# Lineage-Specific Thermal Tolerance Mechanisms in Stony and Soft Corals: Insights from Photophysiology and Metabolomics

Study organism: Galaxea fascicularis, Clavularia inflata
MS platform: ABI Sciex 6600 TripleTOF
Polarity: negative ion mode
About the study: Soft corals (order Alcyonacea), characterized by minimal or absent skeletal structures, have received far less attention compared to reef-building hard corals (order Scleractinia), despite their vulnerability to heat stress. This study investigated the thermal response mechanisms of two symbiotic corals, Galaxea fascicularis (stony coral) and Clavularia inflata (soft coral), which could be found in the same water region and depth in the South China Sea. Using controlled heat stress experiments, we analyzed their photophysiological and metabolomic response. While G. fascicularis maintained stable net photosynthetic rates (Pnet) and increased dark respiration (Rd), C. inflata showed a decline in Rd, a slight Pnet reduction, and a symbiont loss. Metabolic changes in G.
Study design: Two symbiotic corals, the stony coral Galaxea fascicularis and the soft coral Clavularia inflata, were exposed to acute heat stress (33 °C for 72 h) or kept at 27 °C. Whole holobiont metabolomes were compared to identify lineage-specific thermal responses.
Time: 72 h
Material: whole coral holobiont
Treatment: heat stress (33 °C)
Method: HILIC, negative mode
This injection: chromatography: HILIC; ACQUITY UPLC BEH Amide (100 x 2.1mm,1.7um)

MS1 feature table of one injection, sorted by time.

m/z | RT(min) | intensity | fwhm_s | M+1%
629.213 | 2.44 | 2.0e3 | 4 | -
578.248 | 2.44 | 1.9e3 | 6 | -
259.014 | 2.44 | 1.7e3 | 4 | -
699.357 | 2.46 | 2.2e4 | 8 | 35
862.609 | 2.46 | 2.1e4 | 5 | 42
1003.559 | 2.46 | 1.6e4 | 9 | 70
509.286 | 2.46 | 1.5e4 | 4 | 27
1029.574 | 2.46 | 1.0e4 | 8 | 73
655.330 | 2.46 | 7.3e3 | 12 | 31
725.206 | 2.46 | 4.8e3 | 4 | 40
1032.562 | 2.46 | 4.5e3 | 5 | -
507.440 | 2.46 | 4.3e3 | 5 | -
937.580 | 2.46 | 4.1e3 | 11 | -
619.282 | 2.46 | 3.9e3 | 8 | -
141.055 | 2.46 | 3.1e3 | 6 | -
759.377 | 2.46 | 2.3e3 | 8 | -
123.902 | 2.46 | 2.0e3 | 10 | -
346.868 | 2.46 | 1.9e3 | 5 | -
950.629 | 2.47 | 1.1e4 | 4 | -
698.553 | 2.47 | 1.1e4 | 4 | 37
802.553 | 2.47 | 8.2e3 | 5 | 38
747.498 | 2.47 | 5.7e3 | 5 | -
716.449 | 2.47 | 4.4e3 | 5 | -
226.033 | 2.47 | 4.3e3 | 8 | -
766.485 | 2.47 | 3.8e3 | 5 | -
149.045 | 2.47 | 3.6e3 | 8 | -
337.121 | 2.47 | 3.6e3 | 12 | -
712.568 | 2.47 | 3.6e3 | 6 | -
740.601 | 2.47 | 2.5e3 | 4 | -
800.538 | 2.47 | 2.1e3 | 4 | -
495.439 | 2.48 | 1.6e4 | 5 | 30
218.025 | 2.48 | 9.7e3 | 4 | -
1150.577 | 2.48 | 8.0e3 | 6 | 58
914.604 | 2.48 | 7.5e3 | 3 | -
537.487 | 2.48 | 4.6e3 | 4 | -
333.119 | 2.48 | 2.8e3 | 3 | -
369.226 | 2.48 | 2.5e3 | 12 | -
493.422 | 2.48 | 2.1e3 | 4 | -
180.033 | 2.49 | 3.4e4 | 8 | -
466.110 | 2.49 | 2.1e4 | 4 | 19
804.537 | 2.49 | 2.0e4 | 4 | 41
1176.585 | 2.49 | 1.6e4 | 4 | 64
835.584 | 2.49 | 1.1e4 | 5 | 30
908.616 | 2.49 | 4.6e3 | 6 | -
616.219 | 2.49 | 4.1e3 | 5 | -
378.995 | 2.49 | 3.6e3 | 4 | -
220.023 | 2.49 | 3.2e3 | 4 | -
383.205 | 2.49 | 2.5e3 | 16 | -
228.005 | 2.49 | 2.4e3 | 7 | -
1107.561 | 2.49 | 2.3e3 | 11 | -
479.407 | 2.49 | 2.0e3 | 3 | -
391.210 | 2.49 | 1.7e3 | 6 | -
230.025 | 2.50 | 8.3e3 | 5 | -
367.211 | 2.50 | 7.1e3 | 19 | -
1188.586 | 2.50 | 6.7e3 | 4 | 64
884.577 | 2.50 | 4.3e3 | 3 | 65
1162.570 | 2.50 | 3.7e3 | 4 | 74
670.522 | 2.50 | 3.2e3 | 5 | -
232.022 | 2.50 | 3.1e3 | 4 | -
602.286 | 2.50 | 3.0e3 | 5 | -
896.613 | 2.50 | 2.7e3 | 3 | -
373.059 | 2.50 | 1.9e3 | 3 | -
1076.510 | 2.50 | 1.9e3 | 4 | -
467.408 | 2.51 | 6.6e3 | 5 | -
509.454 | 2.51 | 5.7e3 | 6 | -
1055.501 | 2.51 | 5.3e3 | 9 | 42
230.140 | 2.51 | 4.6e3 | 4 | -
601.268 | 2.51 | 3.8e3 | 10 | -
1081.538 | 2.51 | 3.3e3 | 6 | 71
1049.474 | 2.51 | 3.0e3 | 6 | 63
920.647 | 2.51 | 2.4e3 | 8 | -
185.021 | 2.51 | 1.9e3 | 4 | -
688.525 | 2.51 | 1.8e3 | 3 | -
1089.443 | 2.52 | 1.7e4 | 4 | 69
1083.551 | 2.52 | 8.6e3 | 6 | 63
1143.488 | 2.52 | 6.4e3 | 3 | -
806.552 | 2.52 | 5.4e3 | 7 | -
226.012 | 2.52 | 5.2e3 | 10 | -
1002.555 | 2.52 | 4.0e3 | 7 | -
788.538 | 2.52 | 3.4e3 | 3 | -
1145.494 | 2.52 | 2.3e3 | 3 | -
560.308 | 2.52 | 1.9e3 | 4 | -
990.359 | 2.53 | 1.6e4 | 6 | 26
1051.486 | 2.53 | 1.5e4 | 6 | 54
559.296 | 2.53 | 1.1e4 | 4 | -
988.351 | 2.53 | 4.8e3 | 4 | 46
819.575 | 2.53 | 3.1e3 | 5 | -
954.500 | 2.53 | 2.4e3 | 10 | -
698.450 | 2.53 | 2.0e3 | 3 | -
664.451 | 2.54 | 5.0e3 | 4 | -
1067.460 | 2.54 | 3.0e3 | 6 | 58
1105.424 | 2.54 | 2.4e3 | 3 | -
758.493 | 2.55 | 1.7e4 | 4 | 40
361.176 | 2.55 | 1.2e4 | 4 | 18
1128.582 | 2.55 | 5.1e3 | 3 | -
1102.569 | 2.55 | 3.8e3 | 3 | -
1106.565 | 2.55 | 2.5e3 | 9 | -
673.341 | 2.56 | 1.1e4 | 12 | 32
898.584 | 2.56 | 4.3e3 | 3 | -
770.173 | 2.56 | 3.6e3 | 6 | -
577.250 | 2.56 | 2.2e3 | 4 | -
1023.458 | 2.56 | 1.9e3 | 3 | -
1025.473 | 2.57 | 2.2e4 | 4 | 42
964.426 | 2.57 | 2.0e4 | 4 | -
636.421 | 2.57 | 9.2e3 | 3 | 30
1057.536 | 2.57 | 7.1e3 | 8 | 90
977.549 | 2.57 | 6.3e3 | 11 | 99
1079.421 | 2.57 | 3.6e3 | 4 | -
1041.446 | 2.57 | 2.9e3 | 4 | -
1063.440 | 2.57 | 2.5e3 | 4 | -
339.118 | 2.57 | 2.1e3 | 3 | -
107.036 | 2.58 | 3.2e4 | 7 | 4
909.554 | 2.58 | 3.1e4 | 4 | 53
521.286 | 2.58 | 2.2e4 | 3 | 25
170.023 | 2.58 | 1.9e4 | 7 | -
907.538 | 2.58 | 1.8e4 | 4 | 35
677.121 | 2.58 | 1.7e4 | 3 | 54
1129.478 | 2.58 | 1.3e4 | 2 | 60
701.161 | 2.58 | 4.2e3 | 2 | 57
1043.451 | 2.58 | 3.9e3 | 2 | -
953.500 | 2.58 | 3.7e3 | 4 | -
1077.418 | 2.58 | 3.3e3 | 4 | -
716.457 | 2.58 | 2.8e3 | 3 | -
718.457 | 2.58 | 2.5e3 | 2 | -
1061.439 | 2.58 | 2.1e3 | 3 | -
673.234 | 2.58 | 1.8e3 | 4 | -
730.464 | 2.59 | 1.6e4 | 3 | 39
553.515 | 2.59 | 1.2e4 | 4 | 28
905.523 | 2.59 | 8.5e3 | 4 | 48
133.628 | 2.59 | 7.3e3 | 7 | -
211.108 | 2.59 | 7.1e3 | 4 | -
760.510 | 2.59 | 6.3e3 | 3 | -
678.410 | 2.59 | 6.2e3 | 4 | 20
172.020 | 2.59 | 5.4e3 | 7 | -
820.568 | 2.59 | 2.8e3 | 3 | -
613.239 | 2.60 | 2.6e4 | 4 | 25
939.483 | 2.60 | 2.5e4 | 4 | 57
651.202 | 2.60 | 1.9e4 | 4 | 30
650.196 | 2.60 | 1.3e4 | 4 | -
575.248 | 2.60 | 9.5e3 | 4 | 26
665.180 | 2.60 | 5.8e3 | 3 | -
616.233 | 2.60 | 4.9e3 | 5 | -
690.336 | 2.60 | 3.4e3 | 4 | -
1001.477 | 2.60 | 3.2e3 | 4 | -
889.587 | 2.60 | 2.8e3 | 3 | -
772.186 | 2.60 | 2.8e3 | 6 | -
553.265 | 2.61 | 2.3e4 | 5 | 31
873.335 | 2.61 | 1.1e4 | 5 | 70
802.253 | 2.61 | 8.2e3 | 6 | -
783.216 | 2.61 | 7.8e3 | 3 | -
731.160 | 2.61 | 7.7e3 | 3 | -
857.159 | 2.61 | 6.5e3 | 4 | 56
1031.164 | 2.61 | 6.0e3 | 4 | 55
795.215 | 2.61 | 5.0e3 | 3 | 40
799.207 | 2.61 | 4.8e3 | 3 | 52
563.192 | 2.61 | 4.1e3 | 4 | -
700.124 | 2.61 | 3.2e3 | 3 | -
638.437 | 2.61 | 3.0e3 | 4 | -
1002.345 | 2.61 | 2.7e3 | 2 | -
887.569 | 2.61 | 2.4e3 | 6 | -
717.086 | 2.61 | 2.4e3 | 4 | -
134.865 | 2.61 | 2.1e3 | 13 | -
641.110 | 2.62 | 3.0e4 | 4 | -
531.164 | 2.62 | 2.6e4 | 4 | 51
701.116 | 2.62 | 2.2e4 | 4 | 55
642.110 | 2.62 | 2.1e4 | 4 | -
660.153 | 2.62 | 1.3e4 | 6 | 62
623.174 | 2.62 | 6.7e3 | 7 | -
673.169 | 2.62 | 4.5e3 | 5 | -
1161.457 | 2.62 | 3.9e3 | 2 | -
737.194 | 2.62 | 2.6e3 | 6 | -
393.276 | 2.62 | 2.3e3 | 3 | -
719.088 | 2.62 | 2.2e3 | 3 | -
1072.495 | 2.62 | 1.9e3 | 7 | 107
1089.443 | 2.63 | 2.8e4 | 2 | 75
483.267 | 2.63 | 2.7e4 | 3 | 17
659.149 | 2.63 | 1.4e4 | 4 | -
732.479 | 2.63 | 3.3e3 | 4 | -
770.197 | 2.63 | 2.8e3 | 4 | -
917.500 | 2.64 | 1.4e4 | 4 | 48
577.177 | 2.64 | 9.6e3 | 2 | -
675.136 | 2.64 | 7.9e3 | 6 | 37
229.064 | 2.64 | 6.6e3 | 4 | -
642.148 | 2.64 | 6.2e3 | 4 | -
244.066 | 2.64 | 4.1e3 | 7 | -
452.095 | 2.64 | 3.2e3 | 6 | -
111.019 | 2.64 | 1.9e3 | 5 | -
915.486 | 2.64 | 1.8e3 | 4 | -
895.511 | 2.65 | 2.4e4 | 2 | 47
627.281 | 2.65 | 2.4e4 | 3 | 30
226.995 | 2.65 | 1.8e4 | 20 | -
325.201 | 2.65 | 1.4e4 | 10 | -
893.498 | 2.65 | 1.2e4 | 2 | 39
191.019 | 2.65 | 8.3e3 | 26 | -
228.993 | 2.65 | 7.0e3 | 11 | -
1023.504 | 2.65 | 5.8e3 | 12 | 54
224.032 | 2.65 | 4.5e3 | 13 | -
397.257 | 2.65 | 2.3e3 | 18 | -
373.097 | 2.65 | 2.3e3 | 5 | -
861.554 | 2.65 | 2.1e3 | 3 | -
